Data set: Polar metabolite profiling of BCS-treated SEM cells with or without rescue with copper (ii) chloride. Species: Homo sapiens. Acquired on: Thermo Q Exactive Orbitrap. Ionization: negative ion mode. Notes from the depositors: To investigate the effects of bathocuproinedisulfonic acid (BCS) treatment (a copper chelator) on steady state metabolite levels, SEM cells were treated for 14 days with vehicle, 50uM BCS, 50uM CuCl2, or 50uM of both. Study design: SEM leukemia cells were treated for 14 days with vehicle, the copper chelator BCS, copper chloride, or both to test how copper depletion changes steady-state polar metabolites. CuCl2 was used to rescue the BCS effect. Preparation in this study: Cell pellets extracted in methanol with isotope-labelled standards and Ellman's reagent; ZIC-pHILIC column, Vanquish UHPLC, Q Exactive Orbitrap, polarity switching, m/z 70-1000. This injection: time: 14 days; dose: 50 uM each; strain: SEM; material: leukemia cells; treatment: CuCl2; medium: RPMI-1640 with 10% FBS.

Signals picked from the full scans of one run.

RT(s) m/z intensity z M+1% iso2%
14 75.009 7.9e6 - - -
23 75.009 7.6e6 - - -
35 75.009 7.7e6 - - -
42 75.009 7.6e6 - - -
50 75.009 7.4e6 - - -
69 75.009 7.2e6 - - -
81 75.009 7.0e6 - - -
83 166.054 2.0e6 - - -
92 75.009 6.9e6 - - -
92 94.981 4.6e6 - - -
104 339.200 3.6e6 1 22 -
104 834.533 2.8e6 1 62 -
104 484.306 2.7e6 1 28 3
105 325.185 1.1e7 1 20 4
105 654.305 7.2e6 1 30 -
106 885.556 1.1e7 1 53 -
106 788.551 6.0e6 1 47 -
106 94.981 4.9e6 - - -
106 836.551 2.3e6 1 48 26
106 883.541 2.1e6 1 59 -
107 311.169 1.3e7 1 19 5
107 298.943 3.1e6 - - -
107 283.264 1.4e7 1 21 2
107 297.153 6.4e6 1 18 5
108 378.956 2.4e6 - - -
109 255.233 2.0e7 1 21 -
109 284.259 2.2e6 1 13 -
109 766.546 2.1e6 1 40 -
110 422.996 5.6e8 1 19 8
110 379.007 5.4e8 1 18 8
110 226.018 1.4e8 1 10 4
110 333.014 6.9e7 1 16 14
110 242.013 5.2e7 1 9 5
110 306.985 5.0e7 1 13 8
110 847.008 4.1e7 1 37 24
110 350.975 4.0e7 1 13 10
110 332.006 1.0e7 - - -
110 349.009 8.2e6 1 19 9
110 347.035 7.9e6 1 20 8
110 276.987 4.9e6 1 14 -
110 275.979 3.4e6 - - -
110 265.029 2.4e6 - - -
110 259.985 2.2e6 - - -
111 454.969 7.9e6 1 18 16
111 364.987 7.0e6 1 17 13
111 391.024 2.1e6 - - -
112 153.997 9.0e7 1 7 5
112 152.989 7.2e6 - - -
112 169.992 7.0e6 - - -
112 180.013 3.8e6 - - -
112 260.992 3.5e6 - - -
112 224.002 2.2e6 - - -
112 792.544 2.1e6 - - -
113 374.246 8.9e6 1 21 -
113 274.003 8.7e6 1 8 -
113 408.981 5.1e6 1 17 -
113 798.254 2.0e6 - - -
114 293.176 6.7e6 1 19 -
114 846.594 2.9e6 - - -
114 309.171 2.3e6 1 21 -
116 820.576 4.0e6 1 51 21
118 547.963 2.6e7 1 26 42
119 171.139 3.9e6 1 13 -
122 157.123 1.3e7 1 10 -
123 212.012 2.7e6 1 10 30
124 333.092 1.1e7 1 18 4
124 289.102 3.5e6 1 14 5
124 315.197 2.5e6 1 23 -
125 192.049 1.6e7 1 11 5
125 165.041 3.5e6 - - -
126 143.108 7.8e6 1 8 -
128 373.130 5.0e6 1 22 -
131 242.176 5.7e6 1 14 1
132 129.092 9.4e6 1 8 -
134 457.054 3.3e6 1 22 10
134 208.008 2.6e6 - - -
135 153.023 2.4e6 - - -
137 94.981 5.2e6 - - -
140 155.986 5.6e7 1 7 33
140 115.076 2.1e7 1 6 -
140 199.976 1.2e7 1 8 37
140 141.983 7.6e6 1 6 33
140 161.036 7.1e6 1 8 -
140 129.056 6.8e6 1 6 -
140 125.988 6.2e6 1 6 36
140 126.996 2.2e6 - - -
141 515.981 4.9e6 1 23 10
141 125.061 2.6e6 1 9 -
141 135.056 2.2e6 - - -
155 75.009 6.7e6 - - -
159 75.009 7.1e6 - - -
165 170.002 1.6e7 1 7 32
165 126.012 2.2e6 1 8 32
167 232.988 6.1e6 1 7 5
167 148.994 4.0e6 - - -
167 305.031 3.1e6 1 14 -
167 261.937 2.2e6 1 9 -
170 75.009 6.6e6 - - -
173 195.030 3.7e6 1 10 -
174 227.020 3.8e6 1 10 1
176 121.029 4.3e6 1 6 -
177 254.067 2.9e6 1 14 1
179 178.992 6.1e6 1 8 5
188 111.009 4.1e7 1 6 1
188 83.014 6.1e6 1 4 -
188 166.054 2.0e6 1 6 -
194 223.025 3.7e6 1 12 -
195 151.040 4.2e6 1 9 -
197 75.009 7.1e6 - - -
198 142.963 2.6e6 - - -
198 138.986 2.1e6 - - -
199 458.909 3.5e7 1 17 16
199 410.960 1.1e7 1 16 -
199 126.968 5.6e6 - - -
199 381.970 4.7e6 1 16 8
199 124.991 4.2e6 - - -
201 110.991 1.0e7 - - -
207 126.968 9.7e6 - - -
208 94.981 6.1e6 - - -
208 142.963 4.5e6 - - -
208 123.009 3.5e6 - - -
213 126.968 1.2e7 - - -
213 854.889 5.1e6 1 36 39
214 365.975 5.4e6 - - -
214 110.991 2.0e7 - - -
214 124.994 5.0e6 - - -
214 136.004 2.8e6 - - -
216 129.019 3.8e6 - - -
217 429.936 8.6e6 - - -
217 142.963 7.1e6 - - -
217 426.907 2.8e6 - - -
217 339.961 2.3e6 - - -
218 126.968 1.5e7 - - -
218 170.958 3.6e6 - - -
220 426.937 3.9e8 1 17 13
220 338.958 1.9e7 - - -
220 292.964 1.7e7 - - -
220 382.947 3.1e6 1 18 17
220 294.960 2.3e6 1 19 -
220 430.929 2.3e6 1 18 -
220 340.953 2.1e6 1 25 -
220 154.963 3.7e7 1 7 3
220 122.991 1.7e7 - - -
220 823.916 4.6e6 - - -
221 228.951 1.5e7 - - -
221 230.947 2.0e6 - - -
224 824.912 3.3e6 1 41 -
226 184.961 7.1e7 - - -
226 293.968 2.2e6 - - -
229 123.009 4.5e6 - - -
229 117.019 2.4e6 - - -
230 126.968 1.5e7 - - -
230 822.914 1.3e7 - - -
230 156.959 4.1e6 - - -
230 289.953 4.1e6 - - -
232 110.991 4.6e7 - - -
232 87.996 2.0e6 - - -
232 226.008 2.0e6 - - -
233 197.977 2.0e6 - - -
235 186.957 7.1e6 - - -
235 258.093 4.3e6 - - -
235 291.957 3.5e6 - - -
235 167.005 2.4e6 - - -
235 164.018 2.0e6 - - -
237 394.992 9.3e6 - - -
237 261.958 2.0e6 - - -
240 153.993 1.0e7 - - -
240 185.964 4.5e6 - - -
240 87.997 3.0e6 - - -
240 201.021 2.3e6 - - -
242 110.991 5.8e7 - - -
242 258.000 6.1e6 - - -
242 394.757 4.8e6 - - -
243 114.968 2.9e6 - - -
245 259.970 3.3e6 - - -
245 226.008 2.9e6 - - -
246 139.989 1.9e7 - - -
246 126.968 1.3e7 - - -
246 138.968 3.3e6 - - -
246 197.977 2.9e6 - - -
246 154.996 2.4e6 - - -
248 153.992 9.6e6 - - -
249 87.885 1.5e7 - - -
249 87.997 4.9e6 - - -
251 138.020 3.5e7 - - -
252 111.009 4.2e6 - - -
255 391.181 2.7e6 - - -
255 260.007 2.6e6 - - -
255 229.016 2.1e6 - - -
256 153.992 1.0e7 - - -
256 258.095 7.9e6 - - -
256 151.981 7.4e6 - - -
256 154.995 2.8e6 - - -
256 120.999 2.7e6 - - -
258 139.989 2.6e7 - - -
258 394.756 6.2e6 - - -
259 395.050 3.0e6 - - -
259 124.987 3.6e6 - - -
259 795.940 3.1e6 - - -
259 353.974 2.4e6 - - -
